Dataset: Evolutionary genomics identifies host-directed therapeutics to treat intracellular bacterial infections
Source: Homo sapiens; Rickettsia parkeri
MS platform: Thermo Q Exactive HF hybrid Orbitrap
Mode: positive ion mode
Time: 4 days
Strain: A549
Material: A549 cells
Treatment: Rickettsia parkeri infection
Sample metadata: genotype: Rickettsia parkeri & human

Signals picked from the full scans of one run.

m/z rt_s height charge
89.076 522 8.8e5 -
258.144 522 6.3e5 -
122.081 522 1.6e6 1
454.130 522 9.0e5 1
98.984 522 7.0e5 -
359.240 522 4.1e5 -
214.969 522 3.8e5 -
228.106 522 3.1e5 -
144.982 522 2.8e5 -
228.196 522 2.3e5 -
90.977 522 2.3e5 -
100.076 523 2.0e6 -
116.034 523 5.9e5 -
157.061 523 2.9e5 -
177.025 523 2.3e5 -
87.055 523 7.9e5 -
171.005 523 2.7e5 -
87.063 524 1.9e6 -
319.140 524 1.9e6 1
74.096 524 1.7e6 -
102.055 524 1.4e6 -
155.043 524 1.1e6 -
294.181 524 4.0e5 -
290.134 524 2.5e5 -
260.197 524 1.1e6 1
361.198 524 6.0e5 1
286.140 524 2.6e5 -
472.149 525 5.3e5 -
362.985 525 2.5e5 -
302.218 525 1.9e6 1
200.103 525 4.3e5 -
192.987 525 8.2e5 -
132.062 525 7.7e5 -
201.087 525 4.2e5 -
173.061 525 4.2e5 -
107.086 525 2.6e5 -
170.042 526 1.5e6 -
469.130 526 1.1e6 1
214.146 526 2.2e5 -
361.183 526 1.5e6 1
